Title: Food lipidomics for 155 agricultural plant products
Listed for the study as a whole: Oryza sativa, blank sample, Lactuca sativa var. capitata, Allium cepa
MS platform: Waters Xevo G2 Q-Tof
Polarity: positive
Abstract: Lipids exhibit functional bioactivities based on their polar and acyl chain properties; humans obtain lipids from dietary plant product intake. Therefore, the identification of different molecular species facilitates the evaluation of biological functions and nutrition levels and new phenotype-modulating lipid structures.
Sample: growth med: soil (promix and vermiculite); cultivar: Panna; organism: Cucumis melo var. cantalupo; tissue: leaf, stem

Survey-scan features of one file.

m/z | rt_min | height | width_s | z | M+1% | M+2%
712.487 | 10.01 | 7.5e2 | 2 | - | - | -
873.576 | 10.01 | 6.5e2 | 2 | - | - | -
671.466 | 10.01 | 3.5e2 | 3 | - | - | -
671.436 | 10.02 | 5.5e2 | 2 | - | - | -
207.158 | 10.02 | 5.1e2 | 7 | - | - | -
427.372 | 10.02 | 4.8e2 | 3 | - | - | -
866.859 | 10.02 | 4.6e2 | 2 | - | - | -
1034.882 | 10.02 | 4.2e2 | 3 | - | - | -
948.654 | 10.02 | 3.9e2 | 2 | - | - | -
781.543 | 10.02 | 3.4e2 | 1 | - | - | -
860.794 | 10.02 | 8.8e2 | 2 | - | - | -
338.335 | 10.02 | 3.5e2 | 2 | - | - | -
125.108 | 10.03 | 1.3e3 | 2 | - | - | -
756.558 | 10.03 | 7.6e2 | 7 | - | - | -
920.853 | 10.03 | 3.3e2 | 3 | - | - | -
536.442 | 10.03 | 8.7e2 | 3 | - | - | -
139.124 | 10.03 | 8.3e2 | 1 | - | - | -
410.388 | 10.03 | 3.6e2 | 2 | - | - | -
756.542 | 10.03 | 6.5e2 | 3 | 1 | 39 | -
1504.388 | 10.03 | 4.4e2 | 4 | - | - | -
710.468 | 10.03 | 3.6e2 | 2 | - | - | -
895.855 | 10.04 | 3.9e2 | 2 | - | - | -
898.827 | 10.04 | 1.5e3 | 1 | - | - | -
899.848 | 10.04 | 1.1e3 | 1 | - | - | -
128.108 | 10.04 | 1.1e3 | 15 | - | - | -
537.441 | 10.04 | 4.3e2 | 3 | - | - | -
199.168 | 10.04 | 3.5e2 | 2 | - | - | -
149.024 | 10.05 | 1.1e3 | 5 | - | - | -
894.535 | 10.05 | 8.4e2 | 3 | - | - | -
907.537 | 10.05 | 6.8e2 | 1 | - | - | -
279.159 | 10.05 | 5.8e2 | 2 | - | - | -
796.792 | 10.05 | 3.5e2 | 2 | - | - | -
450.354 | 10.05 | 5.8e2 | 3 | - | - | -
142.124 | 10.05 | 5.1e2 | 15 | - | - | -
714.493 | 10.05 | 4.2e2 | 1 | - | - | -
691.512 | 10.05 | 3.6e2 | 3 | - | - | -
689.501 | 10.06 | 4.8e2 | 2 | - | - | -
1020.881 | 10.06 | 3.9e2 | 3 | - | - | -
151.124 | 10.06 | 5.8e2 | 8 | - | - | -
710.482 | 10.06 | 5.6e2 | 6 | - | - | -
758.570 | 10.06 | 4.3e2 | 2 | - | - | -
536.415 | 10.06 | 4.2e2 | 2 | - | - | -
545.511 | 10.07 | 8.2e2 | 4 | - | - | -
693.448 | 10.07 | 4.8e2 | 5 | - | - | -
149.932 | 10.07 | 1.2e3 | 22 | - | - | -
199.174 | 10.07 | 4.1e2 | 5 | - | - | -
1500.385 | 10.07 | 5.8e2 | 2 | - | - | -
887.833 | 10.07 | 3.4e2 | 5 | - | - | -
780.565 | 10.08 | 4.3e2 | 2 | - | - | -
888.847 | 10.08 | 3.8e2 | 1 | - | - | -
958.888 | 10.08 | 8.1e2 | 6 | - | - | -
147.930 | 10.09 | 9.5e2 | 2 | - | - | -
427.373 | 10.09 | 7.0e2 | 3 | - | - | -
713.502 | 10.09 | 6.2e2 | 1 | - | - | -
251.186 | 10.09 | 3.4e2 | 2 | - | - | -
871.574 | 10.09 | 1.1e3 | 2 | - | - | -
1427.942 | 10.09 | 5.9e2 | 2 | 1 | 55 | -
338.339 | 10.09 | 3.8e2 | 2 | - | - | -
850.778 | 10.10 | 3.4e2 | 4 | - | - | -
688.488 | 10.11 | 1.1e3 | 7 | - | - | -
183.150 | 10.11 | 8.8e2 | 6 | - | - | -
768.716 | 10.11 | 3.8e2 | 3 | - | - | -
207.163 | 10.11 | 3.5e2 | 2 | - | - | -
190.957 | 10.11 | 1.1e3 | 1 | - | - | -
958.875 | 10.11 | 8.5e2 | 4 | 1 | 72 | -
920.855 | 10.11 | 3.9e2 | 3 | - | - | -
710.448 | 10.11 | 4.5e2 | 3 | - | - | -
690.519 | 10.11 | 3.7e2 | 1 | - | - | -
1034.918 | 10.11 | 3.4e2 | 3 | 1 | 67 | -
892.537 | 10.12 | 4.2e2 | 3 | - | - | -
822.735 | 10.12 | 4.0e2 | 2 | - | - | -
170.153 | 10.12 | 3.6e2 | 2 | - | - | -
427.378 | 10.13 | 6.6e2 | 3 | - | - | -
537.458 | 10.13 | 5.6e2 | 2 | - | - | -
984.875 | 10.13 | 4.7e2 | 2 | - | - | -
714.478 | 10.13 | 4.4e2 | 3 | - | - | -
780.542 | 10.13 | 4.1e2 | 5 | - | - | -
907.526 | 10.13 | 3.5e2 | 3 | - | - | -
156.141 | 10.13 | 3.4e2 | 3 | - | - | -
171.146 | 10.13 | 6.1e2 | 1 | - | - | -
167.035 | 10.13 | 4.8e2 | 6 | - | - | -
758.561 | 10.13 | 3.5e2 | 2 | - | - | -
1034.904 | 10.13 | 3.3e2 | 3 | - | - | -
690.493 | 10.14 | 6.1e2 | 4 | - | - | -
810.750 | 10.14 | 4.5e2 | 2 | - | - | -
959.865 | 10.14 | 3.6e2 | 4 | - | - | -
871.575 | 10.14 | 1.3e3 | 2 | - | - | -
536.437 | 10.14 | 9.1e2 | 10 | - | - | -
142.120 | 10.14 | 5.0e2 | 5 | - | - | -
188.952 | 10.14 | 4.3e2 | 3 | - | - | -
190.960 | 10.15 | 7.2e2 | 2 | - | - | -
690.507 | 10.15 | 7.1e2 | 2 | - | - | -
155.118 | 10.15 | 7.0e2 | 4 | - | - | -
1427.963 | 10.15 | 3.6e2 | 5 | 1 | 121 | -
782.565 | 10.15 | 3.4e2 | 2 | - | - | -
712.488 | 10.15 | 6.9e2 | 11 | 1 | 72 | -
392.285 | 10.15 | 5.0e2 | 5 | - | - | -
693.737 | 10.15 | 4.4e2 | 2 | - | - | -
895.541 | 10.15 | 3.4e2 | 4 | - | - | -
958.906 | 10.16 | 5.7e2 | 2 | - | - | -
114.092 | 10.16 | 6.7e2 | 4 | - | - | -
118.088 | 10.16 | 3.4e2 | 5 | - | - | -
147.932 | 10.16 | 1.3e3 | 11 | - | - | -
984.888 | 10.16 | 6.7e2 | 3 | 1 | 89 | -
690.525 | 10.16 | 6.0e2 | 2 | - | - | -
714.513 | 10.16 | 3.7e2 | 2 | - | - | -
139.126 | 10.17 | 7.2e2 | 3 | - | - | -
155.121 | 10.17 | 5.7e2 | 1 | - | - | -
129.104 | 10.17 | 5.5e2 | 2 | - | - | -
167.039 | 10.17 | 4.2e2 | 1 | - | - | -
251.184 | 10.17 | 4.1e2 | 2 | - | - | -
689.501 | 10.17 | 3.9e2 | 2 | - | - | -
414.427 | 10.18 | 1.1e3 | 5 | - | - | -
894.520 | 10.18 | 5.3e2 | 2 | - | - | -
427.376 | 10.18 | 6.2e2 | 10 | - | - | -
1090.928 | 10.19 | 4.6e2 | 3 | - | - | -
712.506 | 10.19 | 4.4e2 | 3 | - | - | -
139.123 | 10.19 | 5.7e2 | 2 | - | - | -
338.347 | 10.19 | 5.3e2 | 3 | - | - | -
301.212 | 10.20 | 8.6e2 | 2 | - | - | -
893.537 | 10.20 | 8.4e2 | 3 | - | - | -
125.109 | 10.20 | 6.7e2 | 3 | - | - | -
872.572 | 10.20 | 8.8e2 | 2 | - | - | -
908.857 | 10.20 | 7.9e2 | 2 | - | - | -
137.108 | 10.20 | 3.3e2 | 3 | - | - | -
886.819 | 10.21 | 4.5e2 | 1 | - | - | -
871.568 | 10.21 | 1.1e3 | 4 | - | - | -
690.497 | 10.21 | 9.1e2 | 3 | - | - | -
183.148 | 10.21 | 8.0e2 | 2 | - | - | -
910.869 | 10.21 | 4.9e2 | 2 | - | - | -
756.554 | 10.21 | 4.7e2 | 1 | - | - | -
1091.997 | 10.21 | 4.3e2 | 2 | - | - | -
199.172 | 10.21 | 4.1e2 | 3 | - | - | -
415.430 | 10.22 | 4.0e2 | 2 | - | - | -
188.959 | 10.22 | 1.1e3 | 5 | - | - | -
158.153 | 10.22 | 6.5e2 | 2 | - | - | -
279.158 | 10.22 | 4.5e2 | 4 | - | - | -
1091.938 | 10.23 | 5.6e2 | 2 | - | - | -
689.491 | 10.23 | 3.7e2 | 4 | - | - | -
536.431 | 10.23 | 7.1e2 | 4 | - | - | -
151.113 | 10.23 | 4.6e2 | 2 | - | - | -
688.501 | 10.24 | 8.0e2 | 3 | 1 | 32 | -
1089.931 | 10.24 | 5.5e2 | 7 | - | - | -
909.851 | 10.24 | 4.5e2 | 7 | - | - | -
894.542 | 10.24 | 4.4e2 | 4 | - | - | -
976.890 | 10.24 | 1.7e3 | 6 | - | - | -
170.132 | 10.24 | 1.1e3 | 1 | - | - | -
712.478 | 10.24 | 6.1e2 | 2 | - | - | -
1090.942 | 10.25 | 8.2e2 | 4 | - | - | -
909.867 | 10.25 | 6.1e2 | 4 | - | - | -
837.829 | 10.25 | 5.4e2 | 2 | - | - | -
778.518 | 10.25 | 3.3e2 | 3 | - | - | -
976.876 | 10.25 | 1.7e3 | 6 | - | - | -
885.832 | 10.25 | 4.1e2 | 2 | - | - | -
1017.915 | 10.25 | 3.5e2 | 4 | - | - | -
688.481 | 10.26 | 8.8e2 | 2 | - | - | -
1579.427 | 10.26 | 6.7e2 | 2 | - | - | -
170.128 | 10.26 | 1.3e3 | 6 | - | - | -
978.906 | 10.27 | 9.0e2 | 2 | - | - | -
171.149 | 10.27 | 6.8e2 | 2 | - | - | -
836.818 | 10.27 | 6.6e2 | 5 | 1 | 52 | -
712.502 | 10.27 | 4.8e2 | 3 | - | - | -
872.568 | 10.27 | 8.3e2 | 3 | - | - | -
978.892 | 10.27 | 8.1e2 | 2 | - | - | -
156.139 | 10.27 | 5.4e2 | 5 | - | - | -
167.034 | 10.27 | 4.7e2 | 3 | - | - | -
129.100 | 10.28 | 4.1e2 | 2 | - | - | -
155.117 | 10.28 | 8.4e2 | 5 | - | - | -
1067.763 | 10.28 | 5.0e2 | 2 | 1 | 39 | -
886.838 | 10.28 | 4.6e2 | 4 | - | - | -
158.158 | 10.28 | 4.1e2 | 2 | - | - | -
190.958 | 10.28 | 7.7e2 | 11 | - | - | -
170.131 | 10.29 | 1.6e3 | 3 | - | - | -
871.567 | 10.29 | 9.6e2 | 3 | - | - | -
171.140 | 10.29 | 5.7e2 | 2 | - | - | -
671.459 | 10.29 | 3.3e2 | 7 | - | - | -
893.539 | 10.29 | 8.1e2 | 4 | - | - | -
1090.921 | 10.29 | 7.3e2 | 2 | - | - | -
908.864 | 10.29 | 6.3e2 | 3 | - | - | -
1091.950 | 10.29 | 4.5e2 | 5 | - | - | -
536.441 | 10.30 | 9.2e2 | 2 | - | - | -
219.174 | 10.30 | 3.7e2 | 6 | - | - | -
392.286 | 10.30 | 5.2e2 | 11 | - | - | -
756.549 | 10.30 | 5.2e2 | 2 | - | - | -
1580.416 | 10.30 | 3.8e2 | 5 | - | - | -
714.509 | 10.31 | 4.8e2 | 2 | - | - | -
1579.371 | 10.31 | 4.8e2 | 3 | - | - | -
1050.909 | 10.31 | 1.3e3 | 4 | - | - | -
872.559 | 10.31 | 6.3e2 | 2 | - | - | -
690.500 | 10.31 | 5.9e2 | 3 | 1 | 56 | -
1076.923 | 10.31 | 3.5e2 | 1 | - | - | -
188.962 | 10.32 | 1.0e3 | 3 | - | - | -
935.881 | 10.32 | 4.6e2 | 2 | - | - | -
688.484 | 10.33 | 8.6e2 | 6 | - | - | -
139.123 | 10.33 | 5.5e2 | 5 | - | - | -
536.434 | 10.33 | 9.4e2 | 9 | - | - | -
756.554 | 10.33 | 6.1e2 | 5 | - | - | -
1010.914 | 10.33 | 4.3e2 | 6 | 1 | 71 | -
171.150 | 10.34 | 6.0e2 | 2 | - | - | -
872.585 | 10.34 | 5.4e2 | 1 | - | - | -
977.889 | 10.34 | 4.2e2 | 2 | - | - | -
1579.468 | 10.35 | 6.3e2 | 1 | - | - | -
892.525 | 10.35 | 4.7e2 | 2 | - | - | -
199.170 | 10.35 | 4.7e2 | 3 | - | - | -
871.593 | 10.35 | 4.2e2 | 2 | - | - | -
137.109 | 10.35 | 3.6e2 | 6 | - | - | -
716.521 | 10.35 | 3.5e2 | 3 | - | - | -
887.871 | 10.36 | 4.5e2 | 2 | - | - | -
450.356 | 10.36 | 6.1e2 | 7 | - | - | -
690.507 | 10.36 | 8.3e2 | 3 | 1 | 33 | -
409.383 | 10.36 | 6.4e2 | 2 | 1 | 37 | -
710.474 | 10.36 | 3.8e2 | 2 | - | - | -
872.570 | 10.37 | 7.2e2 | 2 | - | - | -
893.541 | 10.37 | 5.6e2 | 2 | - | - | -
279.163 | 10.37 | 5.2e2 | 2 | - | - | -
909.534 | 10.37 | 4.0e2 | 1 | - | - | -
167.040 | 10.37 | 4.0e2 | 2 | - | - | -
935.857 | 10.37 | 3.9e2 | 1 | - | - | -
137.106 | 10.38 | 5.8e2 | 3 | - | - | -
427.386 | 10.38 | 4.0e2 | 2 | - | - | -
573.486 | 10.38 | 3.5e2 | 2 | - | - | -
188.956 | 10.39 | 8.6e2 | 2 | - | - | -
155.119 | 10.39 | 5.7e2 | 4 | - | - | -
170.130 | 10.40 | 1.4e3 | 12 | - | - | -
871.563 | 10.40 | 9.8e2 | 3 | - | - | -
1572.411 | 10.40 | 7.7e2 | 3 | - | - | -
894.546 | 10.40 | 6.5e2 | 6 | - | - | -
301.219 | 10.40 | 4.5e2 | 3 | - | - | -
693.449 | 10.40 | 4.0e2 | 3 | - | - | -
147.932 | 10.41 | 1.1e3 | 20 | - | - | -
392.278 | 10.41 | 7.6e2 | 2 | - | - | -
968.908 | 10.41 | 3.5e2 | 2 | - | - | -
908.506 | 10.41 | 5.0e2 | 1 | - | - | -
960.896 | 10.42 | 7.6e2 | 5 | 1 | 75 | -
710.464 | 10.42 | 5.9e2 | 3 | - | - | -
782.573 | 10.42 | 5.2e2 | 1 | - | - | -
170.136 | 10.42 | 9.9e2 | 1 | - | - | -
688.507 | 10.42 | 7.5e2 | 4 | - | - | -
155.116 | 10.42 | 7.5e2 | 2 | - | - | -
190.957 | 10.43 | 1.1e3 | 16 | - | - | -
183.146 | 10.43 | 8.0e2 | 2 | - | - | -
1577.430 | 10.43 | 3.8e2 | 2 | - | - | -
125.111 | 10.43 | 5.9e2 | 3 | - | - | -
1015.735 | 10.43 | 3.7e2 | 2 | 1 | 42 | -
935.895 | 10.43 | 3.7e2 | 2 | - | - | -
688.464 | 10.43 | 3.7e2 | 3 | - | - | -
928.894 | 10.44 | 7.5e2 | 2 | - | - | -
409.385 | 10.44 | 6.2e2 | 3 | - | - | -
427.380 | 10.44 | 5.0e2 | 4 | - | - | -
155.120 | 10.44 | 4.8e2 | 4 | - | - | -
207.161 | 10.44 | 3.7e2 | 3 | - | - | -
114.095 | 10.44 | 5.2e2 | 2 | - | - | -
888.871 | 10.44 | 4.8e2 | 1 | - | - | -
156.134 | 10.44 | 3.5e2 | 2 | - | - | -
967.894 | 10.45 | 9.2e2 | 1 | - | - | -
872.576 | 10.45 | 8.9e2 | 7 | - | - | -
129.102 | 10.45 | 8.6e2 | 3 | - | - | -
537.440 | 10.45 | 4.3e2 | 8 | - | - | -
715.421 | 10.45 | 4.2e2 | 2 | - | - | -
158.155 | 10.45 | 7.1e2 | 2 | - | - | -
714.506 | 10.45 | 6.0e2 | 6 | - | - | -
893.541 | 10.46 | 7.2e2 | 2 | - | - | -
171.150 | 10.46 | 6.3e2 | 3 | - | - | -
241.202 | 10.46 | 5.6e2 | 3 | - | - | -
922.876 | 10.46 | 4.9e2 | 5 | 1 | 80 | -
928.845 | 10.46 | 7.7e2 | 2 | - | - | -
690.496 | 10.46 | 6.9e2 | 3 | - | - | -
450.360 | 10.46 | 4.5e2 | 2 | - | - | -
710.493 | 10.46 | 4.4e2 | 2 | - | - | -
717.448 | 10.46 | 3.5e2 | 2 | - | - | -
688.491 | 10.47 | 1.0e3 | 8 | - | - | -
895.541 | 10.47 | 4.9e2 | 2 | - | - | -
695.455 | 10.47 | 4.6e2 | 2 | - | - | -
219.174 | 10.47 | 4.3e2 | 2 | - | - | -
693.454 | 10.47 | 4.2e2 | 2 | - | - | -
251.189 | 10.47 | 4.0e2 | 2 | - | - | -
929.878 | 10.47 | 7.0e2 | 4 | - | - | -
969.901 | 10.47 | 5.6e2 | 3 | - | - | -
155.116 | 10.47 | 4.9e2 | 2 | - | - | -
535.427 | 10.47 | 4.2e2 | 2 | - | - | -
190.961 | 10.47 | 8.7e2 | 3 | - | - | -
954.902 | 10.47 | 5.2e2 | 3 | - | - | -
887.821 | 10.48 | 1.1e3 | 1 | 1 | 47 | -
928.875 | 10.49 | 1.0e3 | 7 | - | - | -
392.289 | 10.49 | 4.6e2 | 4 | - | - | -
960.885 | 10.49 | 3.3e2 | 3 | - | - | -
850.819 | 10.49 | 3.3e2 | 3 | - | - | -
887.839 | 10.49 | 1.5e3 | 2 | - | - | -
915.882 | 10.49 | 7.1e2 | 3 | - | - | -
712.498 | 10.49 | 5.8e2 | 3 | - | - | -
121.120 | 10.49 | 4.6e2 | 3 | - | - | -
967.885 | 10.49 | 4.1e2 | 3 | - | - | -
279.159 | 10.49 | 3.6e2 | 4 | - | - | -
301.216 | 10.50 | 3.9e2 | 7 | - | - | -
912.867 | 10.51 | 7.3e2 | 3 | - | - | -
780.548 | 10.51 | 4.7e2 | 1 | - | - | -
689.500 | 10.51 | 6.4e2 | 4 | - | - | -
914.870 | 10.51 | 5.6e2 | 3 | - | - | -
913.868 | 10.52 | 5.9e2 | 2 | - | - | -
158.156 | 10.53 | 6.4e2 | 1 | - | - | -
955.895 | 10.53 | 4.6e2 | 1 | - | - | -
199.166 | 10.53 | 4.6e2 | 3 | - | - | -
796.768 | 10.53 | 3.5e2 | 1 | - | - | -
427.377 | 10.53 | 5.4e2 | 4 | - | - | -
139.120 | 10.53 | 7.5e2 | 4 | - | - | -
894.527 | 10.53 | 7.2e2 | 2 | - | - | -
886.808 | 10.53 | 4.9e2 | 1 | - | - | -
690.515 | 10.53 | 4.5e2 | 2 | - | - | -
914.855 | 10.53 | 4.5e2 | 2 | - | - | -
217.106 | 10.53 | 4.1e2 | 2 | - | - | -
450.355 | 10.54 | 3.9e2 | 5 | - | - | -
149.027 | 10.54 | 8.6e2 | 2 | - | - | -
886.854 | 10.54 | 7.1e2 | 3 | - | - | -
758.568 | 10.54 | 4.4e2 | 8 | - | - | -
851.796 | 10.54 | 3.5e2 | 2 | - | - | -
118.084 | 10.55 | 3.7e2 | 2 | - | - | -
139.124 | 10.55 | 5.0e2 | 2 | - | - | -
1219.053 | 10.55 | 4.2e2 | 3 | - | - | -
125.107 | 10.56 | 6.1e2 | 9 | - | - | -
922.870 | 10.56 | 3.8e2 | 6 | - | - | -
757.555 | 10.56 | 3.5e2 | 4 | - | - | -
392.290 | 10.56 | 5.5e2 | 3 | - | - | -
129.107 | 10.57 | 4.5e2 | 2 | - | - | -
979.928 | 10.57 | 4.3e2 | 2 | - | - | -
151.124 | 10.57 | 6.2e2 | 2 | - | - | -
279.158 | 10.57 | 5.2e2 | 2 | - | - | -
714.501 | 10.57 | 4.8e2 | 6 | - | - | -
1067.043 | 10.57 | 3.7e2 | 2 | - | - | -
872.583 | 10.58 | 6.9e2 | 3 | - | - | -
142.123 | 10.58 | 5.7e2 | 3 | - | - | -
199.172 | 10.58 | 4.3e2 | 6 | - | - | -
167.032 | 10.58 | 4.7e2 | 2 | - | - | -
1220.058 | 10.58 | 4.3e2 | 3 | - | - | -
713.492 | 10.59 | 4.6e2 | 2 | - | - | -
986.900 | 10.59 | 3.6e2 | 3 | - | - | -
1126.039 | 10.59 | 4.6e2 | 4 | - | - | -
978.905 | 10.60 | 1.0e3 | 3 | - | - | -
690.504 | 10.60 | 7.3e2 | 4 | - | - | -
758.586 | 10.60 | 7.0e2 | 1 | - | - | -
1125.051 | 10.60 | 4.9e2 | 3 | - | - | -
756.550 | 10.60 | 4.6e2 | 3 | - | - | -
279.083 | 10.60 | 3.4e2 | 2 | - | - | -
712.499 | 10.61 | 4.3e2 | 5 | - | - | -
979.908 | 10.61 | 6.7e2 | 2 | - | - | -
392.297 | 10.61 | 4.1e2 | 2 | - | - | -
190.959 | 10.62 | 9.8e2 | 9 | - | - | -
151.123 | 10.62 | 7.9e2 | 9 | - | - | -
156.138 | 10.62 | 5.4e2 | 4 | - | - | -
142.121 | 10.62 | 4.6e2 | 6 | - | - | -
710.484 | 10.62 | 4.1e2 | 5 | 1 | 60 | -
871.574 | 10.62 | 1.3e3 | 10 | - | - | -
199.169 | 10.62 | 5.4e2 | 1 | - | - | -
969.883 | 10.62 | 5.1e2 | 2 | - | - | -
690.495 | 10.62 | 4.2e2 | 1 | - | - | -
139.124 | 10.63 | 5.9e2 | 6 | - | - | -
219.176 | 10.63 | 3.4e2 | 3 | - | - | -
714.513 | 10.63 | 5.2e2 | 2 | - | - | -
301.213 | 10.63 | 4.0e2 | 5 | - | - | -
980.906 | 10.64 | 4.3e2 | 5 | - | - | -
758.557 | 10.64 | 3.8e2 | 2 | - | - | -
690.507 | 10.64 | 7.6e2 | 7 | - | - | -
693.436 | 10.64 | 3.9e2 | 2 | - | - | -
129.093 | 10.64 | 3.7e2 | 2 | - | - | -
188.960 | 10.65 | 9.6e2 | 3 | - | - | -
155.118 | 10.65 | 8.1e2 | 6 | - | - | -
190.963 | 10.65 | 6.4e2 | 2 | - | - | -
994.919 | 10.65 | 6.0e2 | 2 | - | - | -
207.158 | 10.65 | 5.3e2 | 3 | - | - | -
251.182 | 10.65 | 4.8e2 | 1 | - | - | -
1125.034 | 10.65 | 4.4e2 | 3 | - | - | -
979.927 | 10.65 | 3.4e2 | 2 | - | - | -
894.544 | 10.65 | 6.3e2 | 3 | - | - | -
893.539 | 10.65 | 6.0e2 | 3 | - | - | -
125.103 | 10.66 | 6.3e2 | 3 | - | - | -
689.486 | 10.66 | 4.9e2 | 1 | - | - | -
1055.782 | 10.66 | 6.8e2 | 3 | - | - | -
171.148 | 10.66 | 6.5e2 | 9 | - | - | -
410.386 | 10.66 | 4.3e2 | 4 | - | - | -
893.561 | 10.66 | 3.9e2 | 6 | - | - | -
537.425 | 10.67 | 5.4e2 | 2 | - | - | -
871.553 | 10.67 | 4.8e2 | 3 | - | - | -
1057.761 | 10.67 | 4.7e2 | 2 | - | - | -
1008.937 | 10.67 | 1.0e3 | 3 | - | - | -
392.284 | 10.67 | 5.7e2 | 3 | - | - | -
207.163 | 10.67 | 3.7e2 | 3 | - | - | -
758.567 | 10.67 | 3.4e2 | 3 | - | - | -
301.224 | 10.68 | 4.6e2 | 2 | - | - | -
936.902 | 10.68 | 4.4e2 | 3 | 1 | 89 | -
995.962 | 10.68 | 3.5e2 | 3 | - | - | -
1007.932 | 10.68 | 9.7e2 | 5 | - | - | -
980.910 | 10.68 | 4.6e2 | 1 | - | - | -
872.561 | 10.68 | 4.5e2 | 3 | - | - | -
994.940 | 10.68 | 3.5e2 | 1 | - | - | -
912.862 | 10.69 | 1.2e3 | 5 | - | - | -
409.384 | 10.69 | 1.2e3 | 6 | - | - | -
712.480 | 10.69 | 6.9e2 | 2 | - | - | -
978.890 | 10.69 | 5.6e2 | 1 | - | - | -
954.899 | 10.69 | 4.4e2 | 2 | - | - | -
1008.930 | 10.70 | 7.0e2 | 1 | - | - | -
536.432 | 10.70 | 6.7e2 | 5 | - | - | -
